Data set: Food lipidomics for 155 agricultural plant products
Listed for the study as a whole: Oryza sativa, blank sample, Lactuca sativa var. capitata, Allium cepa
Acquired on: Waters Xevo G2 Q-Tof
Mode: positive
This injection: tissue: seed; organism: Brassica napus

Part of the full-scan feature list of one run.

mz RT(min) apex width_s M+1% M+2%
164.9585 6.77 5.4e2 4 - -
772.2958 6.77 5.4e2 4 - -
171.1287 6.77 5.3e2 4 - -
963.7548 6.77 4.9e2 3 - -
393.2802 6.77 4.7e2 3 - -
422.3234 6.77 4.4e2 2 - -
858.7151 6.78 1.2e3 2 62 -
962.8518 6.78 9.3e2 3 - -
421.3253 6.78 4.7e2 5 - -
715.5530 6.78 3.8e2 2 - -
973.8141 6.78 3.7e2 6 - -
187.1253 6.78 3.4e2 3 - -
149.0217 6.78 1.7e3 3 - -
477.3657 6.78 7.2e2 3 - -
293.1733 6.78 5.5e2 2 - -
219.1740 6.78 3.7e2 4 - -
127.1108 6.78 3.4e2 11 - -
722.6460 6.79 1.4e3 10 - -
999.8271 6.79 8.7e2 2 - -
1013.8325 6.79 6.0e2 5 - -
951.8125 6.79 4.4e2 3 - -
450.3553 6.79 3.7e2 3 - -
965.8043 6.79 3.3e2 5 - -
959.8210 6.79 1.9e3 4 - -
1014.8462 6.79 6.6e2 3 - -
139.0461 6.79 6.3e2 6 - -
872.7511 6.79 5.7e2 3 - -
977.8286 6.79 4.2e2 6 - -
1012.8974 6.79 3.2e2 2 - -
416.3747 6.80 1.0e3 1 - -
1031.8619 6.80 9.9e2 6 - -
695.6144 6.80 9.6e2 2 - -
519.2896 6.80 9.5e2 2 - -
1001.8055 6.80 6.5e2 2 - -
199.1730 6.80 5.8e2 3 - -
898.7298 6.80 5.7e2 2 - -
485.4347 6.80 3.6e2 3 - -
251.1820 6.80 1.7e3 2 - -
938.7595 6.80 8.9e2 4 - -
195.1181 6.80 5.7e2 4 - -
968.8061 6.80 5.3e2 3 - -
850.7588 6.80 4.3e2 3 - -
890.7806 6.80 3.2e2 2 - -
171.1464 6.81 1.6e3 2 - -
228.1950 6.81 1.4e3 3 - -
974.7967 6.81 6.0e2 3 - -
1008.8700 6.81 4.1e2 5 - -
372.3186 6.81 3.8e2 2 - -
1028.8485 6.81 3.6e2 3 - -
964.8388 6.81 3.5e2 2 - -
938.7873 6.81 1.2e3 2 - -
1002.8284 6.81 1.0e3 6 - -
909.7714 6.81 1.0e3 1 - -
987.8420 6.81 8.3e2 2 - -
940.7546 6.81 4.1e2 1 - -
157.1348 6.81 3.8e2 3 - -
226.1802 6.81 3.7e2 6 - -
1029.8504 6.81 7.2e2 5 - -
967.8000 6.81 6.5e2 2 - -
477.3743 6.81 6.1e2 3 - -
926.7506 6.81 6.0e2 3 - -
1005.8271 6.81 5.3e2 3 - -
963.8524 6.81 5.2e2 3 - -
1000.8390 6.81 5.0e2 3 62 -
964.7710 6.81 4.2e2 3 74 -
1026.8256 6.81 3.6e2 2 - -
696.6901 6.82 1.1e3 2 - -
517.3011 6.82 8.0e2 6 - -
119.0880 6.82 7.7e2 2 - -
156.1144 6.82 6.7e2 4 - -
989.7466 6.82 5.3e2 2 - -
932.8040 6.82 3.9e2 2 - -
932.7572 6.82 3.7e2 2 - -
327.0790 6.82 3.2e2 3 - -
963.8339 6.82 1.3e3 5 - -
1004.8764 6.82 1.0e3 2 - -
384.3440 6.82 4.9e2 6 - -
685.6041 6.82 3.7e2 4 - -
1003.8338 6.83 8.9e2 6 - -
889.6758 6.83 7.9e2 3 - -
941.7860 6.83 7.8e2 4 - -
909.8041 6.83 7.4e2 3 - -
925.7369 6.83 6.5e2 3 - -
914.7507 6.83 6.5e2 3 - -
930.7888 6.83 6.4e2 1 - -
974.8157 6.83 3.7e2 2 - -
903.7693 6.83 3.3e2 2 - -
925.7740 6.83 1.3e3 3 87 49
725.5996 6.83 9.3e2 3 - -
963.7782 6.83 6.5e2 5 - -
400.3500 6.83 6.0e2 3 - -
1044.8442 6.83 6.0e2 2 - -
1015.8555 6.83 5.6e2 2 - -
519.2848 6.83 4.2e2 2 - -
1001.8159 6.83 3.3e2 3 - -
1060.8795 6.84 1.1e3 4 102 -
193.1446 6.84 8.8e2 26 - -
1031.8520 6.84 7.8e2 3 - -
393.2941 6.84 5.8e2 2 - -
1028.8236 6.84 5.8e2 2 - -
697.6744 6.84 5.5e2 3 - -
433.3354 6.84 5.1e2 7 - -
179.0666 6.84 4.5e2 2 - -
237.1677 6.84 4.2e2 7 - -
504.3201 6.84 3.8e2 3 - -
146.9820 6.84 3.5e2 5 - -
167.0359 6.85 8.8e2 2 - -
1010.8312 6.85 7.4e2 2 - -
990.7877 6.85 5.2e2 6 - -
983.8137 6.85 4.0e2 6 - -
1062.9062 6.85 4.0e2 3 - -
979.7751 6.85 3.6e2 5 - -
940.7872 6.85 1.4e3 6 - -
1014.8488 6.85 6.4e2 4 - -
684.6001 6.85 6.2e2 3 - -
931.7833 6.85 5.8e2 6 - -
146.9784 6.85 4.4e2 5 - -
912.7717 6.86 1.7e3 3 - -
228.1983 6.86 1.6e3 5 21 -
909.7858 6.86 9.6e2 4 - -
1004.8238 6.86 7.2e2 4 - -
913.7600 6.86 1.0e3 6 - -
898.7553 6.86 6.0e2 2 - -
975.8121 6.86 4.7e2 5 - -
894.7310 6.86 4.6e2 5 - -
862.7442 6.87 1.7e3 5 - -
887.7422 6.87 1.0e3 5 - -
865.6897 6.87 6.4e2 4 78 -
890.7474 6.87 6.3e2 3 - -
400.3614 6.87 5.9e2 5 - -
891.7700 6.87 5.6e2 3 - -
853.7461 6.87 4.0e2 3 - -
123.9310 6.87 3.6e2 4 - -
127.1131 6.87 3.5e2 3 - -
950.7984 6.87 3.4e2 4 - -
989.8464 6.88 1.5e3 6 - -
890.7957 6.88 6.4e2 4 - -
1042.8860 6.88 5.3e2 5 - -
1031.8415 6.88 3.6e2 3 - -
989.8614 6.89 1.2e3 6 - -
916.7046 6.89 7.9e2 2 - -
111.0926 6.89 6.0e2 8 - -
998.8274 6.89 3.3e2 2 - -
951.7672 6.90 1.9e3 4 55 -
862.7217 6.90 1.5e3 2 - -
863.7497 6.90 1.3e3 4 - -
646.6176 6.90 9.9e2 5 - -
572.5412 6.90 8.1e2 4 37 -
328.2720 6.90 6.5e2 3 - -
1048.8779 6.90 4.9e2 4 74 -
930.7933 6.90 4.0e2 2 - -
977.7858 6.90 3.8e2 2 - -
1027.8615 6.91 8.1e2 3 - -
956.7957 6.91 5.5e2 4 - -
976.8122 6.91 5.1e2 3 - -
950.7900 6.91 4.3e2 2 - -
167.0310 6.91 4.0e2 3 - -
129.1032 6.91 1.6e3 11 - -
1002.8344 6.91 1.1e3 5 - -
963.7443 6.91 6.4e2 2 - -
989.7690 6.91 5.0e2 3 - -
1025.8516 6.91 4.5e2 2 - -
261.1458 6.91 4.5e2 3 - -
477.3588 6.91 4.4e2 5 - -
279.1593 6.92 1.2e3 5 - -
886.7432 6.92 9.9e2 3 - -
967.8173 6.92 7.4e2 1 - -
987.8455 6.92 6.5e2 4 - -
864.7511 6.92 5.8e2 2 - -
978.8218 6.92 5.7e2 1 - -
1013.8271 6.92 4.7e2 1 - -
874.7645 6.92 4.6e2 2 - -
873.7316 6.92 4.1e2 3 - -
166.9578 6.92 4.0e2 1 - -
967.7816 6.92 1.2e3 3 - -
171.1316 6.92 6.3e2 5 - -
836.6763 6.92 5.9e2 3 - -
418.2355 6.92 4.9e2 3 - -
942.7885 6.92 4.3e2 5 - -
1028.8628 6.92 7.8e2 4 - -
646.6046 6.92 7.3e2 3 64 -
1011.8494 6.92 6.3e2 3 - -
1017.8778 6.92 5.4e2 5 - -
999.8253 6.92 4.4e2 1 - -
876.7662 6.92 4.2e2 1 - -
1056.8881 6.92 3.6e2 4 - -
135.1030 6.92 3.5e2 3 - -
1026.8258 6.92 3.2e2 2 - -
149.0236 6.93 1.6e3 49 - -
863.7389 6.93 7.2e2 2 - -
102.0918 6.93 6.5e2 25 - -
400.3466 6.93 6.1e2 8 - -
309.2270 6.93 5.3e2 2 - -
708.6419 6.93 5.3e2 8 - -
786.6603 6.93 5.2e2 2 - -
1076.8905 6.93 4.8e2 5 - -
1003.8195 6.93 4.4e2 2 - -
1012.8562 6.93 9.1e2 2 - -
1030.8501 6.93 7.1e2 2 - -
916.8104 6.93 6.3e2 1 - -
1000.8462 6.93 5.2e2 3 - -
485.4295 6.93 4.3e2 2 - -
974.8243 6.93 4.1e2 1 - -
973.7838 6.93 3.7e2 3 - -
1002.8532 6.94 8.4e2 2 - -
163.1301 6.94 7.9e2 3 - -
987.7878 6.94 3.9e2 2 - -
886.7676 6.94 1.0e3 3 - -
1028.8387 6.94 8.2e2 3 - -
940.7905 6.94 7.9e2 1 - -
1074.8971 6.94 6.7e2 2 - -
572.5267 6.94 5.8e2 2 - -
1060.8707 6.94 4.9e2 1 - -
887.7262 6.94 4.4e2 2 - -
990.7685 6.94 4.1e2 2 - -
902.7792 6.94 3.7e2 2 - -
477.3650 6.95 5.9e2 2 - -
872.7325 6.95 5.8e2 7 - -
1013.8622 6.95 4.7e2 3 - -
1043.8944 6.95 3.3e2 2 - -
1075.9004 6.95 8.1e2 2 - -
938.7605 6.95 6.6e2 2 - -
894.7334 6.95 6.3e2 1 - -
938.8005 6.95 6.2e2 2 - -
1040.8659 6.95 6.0e2 2 - -
237.1684 6.95 5.6e2 4 - -
279.1552 6.95 1.4e3 3 - -
966.8050 6.95 1.1e3 5 - -
959.7878 6.95 4.3e2 1 - -
850.6160 6.95 4.2e2 2 - -
146.9802 6.95 3.3e2 3 - -
963.8205 6.96 9.6e2 4 - -
967.7565 6.96 5.9e2 2 - -
902.8016 6.96 5.7e2 1 - -
444.3926 6.96 5.6e2 2 - -
955.8068 6.96 5.4e2 4 - -
421.3269 6.96 5.2e2 7 - -
1033.8809 6.96 4.6e2 1 - -
393.2946 6.96 4.5e2 2 - -
1017.8608 6.96 4.3e2 2 72 79
1075.8734 6.96 4.2e2 2 - -
103.1123 6.96 9.2e2 8 - -
929.7877 6.96 8.7e2 5 - -
930.7698 6.96 7.7e2 3 41 -
940.7798 6.96 7.3e2 2 - -
990.8211 6.96 6.2e2 3 - -
1041.8781 6.96 5.2e2 3 - -
329.0071 6.96 4.9e2 4 - -
139.0421 6.96 4.9e2 2 - -
1004.8242 6.96 4.8e2 3 - -
824.7375 6.96 3.9e2 2 - -
1035.8218 6.96 3.8e2 4 - -
327.0767 6.96 3.6e2 2 - -
157.1344 6.96 3.3e2 2 - -
1060.8876 6.97 9.1e2 1 - -
1002.8151 6.97 8.3e2 2 - -
1062.8986 6.97 6.1e2 3 - -
720.6432 6.97 6.1e2 2 - -
444.4029 6.97 5.9e2 8 - -
937.7781 6.97 5.7e2 2 - -
114.0928 6.97 5.2e2 16 - -
548.5375 6.97 5.0e2 4 - -
939.7740 6.97 5.0e2 2 - -
999.8226 6.97 4.4e2 3 - -
696.6538 6.97 9.2e2 3 - -
968.7908 6.97 8.6e2 4 - -
887.7379 6.97 7.4e2 3 - -
1010.8453 6.97 7.0e2 4 - -
932.7936 6.97 6.5e2 2 - -
937.7451 6.97 5.3e2 3 - -
853.7218 6.97 4.6e2 3 54 -
119.0906 6.97 3.7e2 2 - -
146.9839 6.97 3.4e2 3 - -
962.8243 6.98 1.9e3 7 - -
1038.8475 6.98 1.4e3 1 - -
967.8017 6.98 1.1e3 5 - -
279.1575 6.98 1.0e3 3 - -
449.3344 6.98 9.6e2 9 - -
1025.8540 6.98 7.8e2 2 - -
1076.9199 6.98 7.5e2 2 - -
1000.8135 6.98 7.1e2 5 - -
917.7858 6.98 6.8e2 3 31 -
328.2719 6.98 4.2e2 3 - -
919.7286 6.98 3.6e2 3 - -
965.8074 6.98 6.4e2 2 - -
1005.8316 6.98 6.1e2 3 - -
990.8560 6.98 5.2e2 2 - -
879.7283 6.98 4.0e2 3 - -
416.3698 6.98 3.7e2 3 - -
957.8005 6.98 3.5e2 5 - -
736.6158 6.98 3.4e2 2 - -
123.9302 6.98 3.4e2 2 - -
418.2391 6.99 6.6e2 2 - -
893.7250 6.99 5.0e2 3 - -
1019.8352 6.99 3.4e2 2 - -
1030.8662 6.99 1.3e3 2 - -
966.7847 6.99 6.2e2 3 - -
991.8276 6.99 5.3e2 2 - -
401.2141 6.99 4.2e2 3 - -
371.3133 6.99 1.1e3 16 - -
199.1690 6.99 8.4e2 2 - -
433.3329 6.99 7.2e2 3 - -
433.3159 6.99 6.0e2 1 - -
891.7896 6.99 3.6e2 2 - -
1054.8731 6.99 3.3e2 2 - -
863.7152 7.00 1.3e3 2 - -
958.8109 7.00 1.0e3 5 - -
886.7183 7.00 9.7e2 1 - -
936.7516 7.00 9.4e2 2 - -
1006.8528 7.00 9.4e2 2 - -
696.6403 7.00 6.0e2 1 - -
902.7657 7.00 5.3e2 2 - -
441.2961 7.00 5.2e2 4 - -
309.2314 7.00 4.8e2 2 - -
413.2619 7.00 4.8e2 2 - -
384.3491 7.00 4.4e2 6 - -
237.1785 7.00 3.5e2 2 - -
929.8041 7.00 6.9e2 2 - -
903.7527 7.00 5.6e2 2 - -
166.9589 7.00 5.1e2 2 - -
988.8261 7.01 1.7e3 1 - -
1010.8263 7.01 1.1e3 5 - -
1033.8734 7.01 1.0e3 6 - -
937.7656 7.01 9.1e2 3 - -
822.7193 7.01 8.7e2 4 58 -
911.7642 7.01 4.7e2 1 - -
911.7357 7.01 4.7e2 3 - -
720.6581 7.01 4.6e2 3 - -
1029.8391 7.01 4.0e2 5 - -
977.7891 7.01 3.8e2 1 - -
879.7525 7.01 3.6e2 3 - -
974.8075 7.01 3.5e2 2 - -
601.5487 7.01 3.4e2 4 - -
862.7246 7.01 1.4e3 3 - -
198.1592 7.01 5.9e2 4 - -
964.7854 7.01 5.6e2 2 84 -
956.7875 7.01 5.2e2 4 - -
874.7408 7.01 4.4e2 3 - -
1070.9901 7.01 4.3e2 3 - -
226.1836 7.01 3.8e2 4 - -
101.0600 7.01 3.5e2 3 - -
399.3422 7.02 1.8e3 4 - -
958.7921 7.02 8.8e2 3 - -
902.7871 7.02 4.7e2 2 - -
1042.8642 7.02 3.5e2 3 - -
927.7470 7.02 3.5e2 2 - -
863.6825 7.02 1.2e3 3 42 34
848.7267 7.02 6.4e2 1 - -
111.0925 7.02 6.4e2 4 - -
864.7756 7.02 3.9e2 2 - -
982.8050 7.03 1.0e3 4 - -
151.0970 7.03 8.9e2 5 - -
1001.8205 7.03 5.6e2 3 - -
205.0873 7.03 5.4e2 3 - -
977.8043 7.03 4.7e2 4 - -
1078.9097 7.03 4.3e2 2 - -
151.1004 7.03 1.3e3 2 - -
716.6729 7.03 1.0e3 2 70 -
400.3385 7.03 6.4e2 3 - -
982.7798 7.03 5.6e2 3 - -
1026.8446 7.03 5.4e2 2 - -
660.5754 7.03 5.3e2 2 - -
421.3256 7.03 4.7e2 2 - -
1037.8369 7.03 4.5e2 2 - -
293.1777 7.03 3.9e2 2 - -
900.7490 7.03 3.6e2 2 - -
1076.8934 7.03 9.3e2 6 - -
144.9829 7.03 7.2e2 6 - -
1061.8997 7.03 6.6e2 3 - -
433.3262 7.03 5.1e2 3 - -
477.3615 7.03 4.8e2 3 - -
902.7490 7.03 4.6e2 1 - -
979.8247 7.03 3.4e2 2 - -
727.5969 7.03 3.4e2 2 - -
738.6480 7.04 9.5e2 3 - -
1011.8140 7.04 8.6e2 3 - -
912.7635 7.04 7.4e2 2 - -
519.2876 7.04 6.1e2 4 - -
267.1463 7.04 6.0e2 3 - -
1002.8312 7.04 5.3e2 2 - -
329.0030 7.04 3.5e2 2 - -
848.7139 7.04 1.1e3 2 - -
991.7990 7.04 7.7e2 4 - -
928.7856 7.04 7.3e2 2 - -
156.1124 7.04 6.6e2 15 - -
1027.8522 7.04 6.4e2 2 - -
862.7457 7.04 5.7e2 2 - -
898.7334 7.04 4.6e2 1 - -
229.1988 7.04 4.0e2 1 - -
1017.8210 7.04 4.0e2 2 - -
696.6322 7.05 1.4e3 2 - -
663.5989 7.05 7.1e2 2 - -
738.6590 7.05 6.9e2 4 - -
936.7556 7.05 6.2e2 2 - -
942.8129 7.05 5.7e2 2 - -
777.6655 7.05 5.5e2 3 - -
198.1606 7.05 5.2e2 2 - -
114.0925 7.05 5.0e2 4 - -
763.6767 7.05 4.8e2 1 - -
1007.8486 7.05 4.6e2 5 - -
